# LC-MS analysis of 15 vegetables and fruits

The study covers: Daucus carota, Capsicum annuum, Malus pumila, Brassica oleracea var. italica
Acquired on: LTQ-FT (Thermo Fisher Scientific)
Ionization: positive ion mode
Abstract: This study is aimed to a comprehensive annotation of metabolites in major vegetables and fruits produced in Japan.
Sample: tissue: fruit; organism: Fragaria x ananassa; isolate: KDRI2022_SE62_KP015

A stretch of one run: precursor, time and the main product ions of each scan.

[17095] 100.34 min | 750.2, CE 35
strong (>30%): 731.6 679.5
medium (5-30%): 732.7 703.3 689.5 665.3 631.5 611.5 591.6 488.9 469.4 435.1 343.0 310.3

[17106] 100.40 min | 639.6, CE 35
strong (>30%): 621.6 406.9 389.3 371.4
medium (5-30%): 620.9 611.6 603.5 596.3 593.5 581.0 430.1 387.3 373.3 369.2

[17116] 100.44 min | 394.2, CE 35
strong (>30%): 312.2 311.2 310.2
medium (5-30%): 294.2 293.2
weak (<5%): 292.2 258.2 257.1 256.2 255.1 237.1 202.1 201.1 200.0

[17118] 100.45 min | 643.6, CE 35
strong (>30%): 625.3 336.5 335.4
medium (5-30%): 643.7 626.5 607.9 598.0 597.3 583.4 567.6 557.6 376.7 284.4 283.3

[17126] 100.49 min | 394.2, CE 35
strong (>30%): 312.2 311.2 310.3
medium (5-30%): 294.2 293.2
weak (<5%): 309.2 292.2 257.1 256.2 255.1 237.1 201.0 185.1 159.0

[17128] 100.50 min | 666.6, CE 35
strong (>30%): 650.5 649.8 649.2 597.3 593.4 479.5 389.2 311.4
medium (5-30%): 611.5 523.1 477.3 415.4 397.3 307.0

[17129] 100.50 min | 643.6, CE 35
strong (>30%): 335.3
medium (5-30%): 643.8 626.3 625.2 585.6 556.5 336.5 308.3
weak (<5%): 612.2 553.2 539.0 483.2 384.3 365.1

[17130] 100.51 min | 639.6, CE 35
strong (>30%): 621.4 611.5 406.8 389.4
medium (5-30%): 607.4 595.6 388.7 387.1 371.2 369.3 359.3 311.2 249.2 226.9

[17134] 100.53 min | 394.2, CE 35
strong (>30%): 312.2 311.3 310.3
medium (5-30%): 293.2
weak (<5%): 309.5 294.3 292.3 257.2 256.1 255.2 237.1 202.2 201.1 185.1

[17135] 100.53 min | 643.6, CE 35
strong (>30%): 625.4 335.5
medium (5-30%): 643.6 626.2 608.1 597.9 585.7 489.3 448.0 370.9 336.5
weak (<5%): 566.5 562.2 308.4

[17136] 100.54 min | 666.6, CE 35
strong (>30%): 649.6
medium (5-30%): 633.5 632.0 618.4 615.4 597.0 593.5 535.3 493.3 417.5 389.5 387.6 375.3 311.1

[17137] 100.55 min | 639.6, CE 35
strong (>30%): 621.5 611.5 407.0 389.3 371.2
medium (5-30%): 622.7 620.8 596.3 555.3 553.5 387.2 369.4 341.4 249.4

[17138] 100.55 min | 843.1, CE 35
strong (>30%): 824.9 799.8 797.4 756.0 736.0 711.4 479.6 435.5
medium (5-30%): 783.2 580.7 532.3 501.6 411.2 391.2

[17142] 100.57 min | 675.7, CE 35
strong (>30%): 657.5
medium (5-30%): 675.6 640.1 631.5 587.5 586.3 532.1 515.5 499.3 465.7 440.3 355.2 343.2 299.1

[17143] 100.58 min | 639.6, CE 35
strong (>30%): 622.5 621.5 594.7 390.2 389.2 282.2
medium (5-30%): 623.4 612.5 611.5 407.9 406.9 371.3 369.2 333.4

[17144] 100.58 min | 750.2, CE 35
strong (>30%): 731.4 679.5
medium (5-30%): 714.6 703.6 691.5 689.6 675.5 665.3 631.1 569.7 528.4 518.0 515.6 407.2

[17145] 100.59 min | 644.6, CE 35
strong (>30%): 627.4 626.7 523.0 336.3 335.4
medium (5-30%): 644.8 609.1 590.8 535.2 530.7 471.6 435.2 363.6 337.4

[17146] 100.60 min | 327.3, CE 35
strong (>30%): 310.2 282.3
medium (5-30%): 292.4 250.2
weak (<5%): 311.1 300.1 297.2 249.3 228.0 214.2 128.9

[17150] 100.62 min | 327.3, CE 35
strong (>30%): 310.2 282.2
weak (<5%): 311.0 292.2 250.4 249.4 130.9

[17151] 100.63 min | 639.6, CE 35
strong (>30%): 622.5 621.5 594.7 406.8 390.4 389.1 282.2
medium (5-30%): 623.5 612.4 611.5 407.6 372.3 371.4 369.4

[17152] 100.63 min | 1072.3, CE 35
strong (>30%): 1056.9 1055.7 1045.6 1027.8 1013.9 943.6 871.5 803.6 794.1 792.2 784.6 581.4 548.2 542.1

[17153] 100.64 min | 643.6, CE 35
strong (>30%): 627.0 523.2 336.4 335.4
medium (5-30%): 625.8 609.4 595.1 570.2 554.2 459.3 385.2 362.5 337.5 207.3

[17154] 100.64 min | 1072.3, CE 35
strong (>30%): 1054.9 1040.7 1022.5 959.9 955.3 659.2 611.1 496.4 317.1
medium (5-30%): 1010.9 821.1 663.4 568.2 379.3

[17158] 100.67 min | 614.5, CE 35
strong (>30%): 597.3 415.3
medium (5-30%): 596.5 572.3 307.4
weak (<5%): 579.0 573.3 571.6 397.2 371.4 327.2 308.5 306.8 177.1

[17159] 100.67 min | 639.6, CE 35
strong (>30%): 622.5 621.5 594.7 406.9 390.3 389.3 282.3
medium (5-30%): 612.6 611.5 594.1 408.0 371.3 369.1 247.1

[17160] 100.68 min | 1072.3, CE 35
strong (>30%): 1053.6 1043.6 1026.1 988.0 858.5 852.3 847.1 779.3 767.3 711.5 605.5 603.8 421.4 400.3

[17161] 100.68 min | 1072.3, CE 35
strong (>30%): 1038.0 989.6 983.5 980.4 926.9 909.2 810.9 808.6 793.0 784.1 606.6 571.6 447.3
medium (5-30%): 377.9

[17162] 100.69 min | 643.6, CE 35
strong (>30%): 627.3 626.6 336.5 335.5
medium (5-30%): 609.3 608.5 603.3 599.8 595.0 523.2 459.2 397.2 343.9 341.3

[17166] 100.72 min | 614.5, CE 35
strong (>30%): 597.2 415.3
medium (5-30%): 596.5 572.3 307.4
weak (<5%): 578.6 573.3 397.2 371.3 353.1 327.2 309.3 221.1

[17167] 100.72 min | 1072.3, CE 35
strong (>30%): 1053.9 1025.6 982.7 835.4 809.5 785.5 671.3 552.5
medium (5-30%): 993.6 645.3 567.3 501.7 405.2 312.9
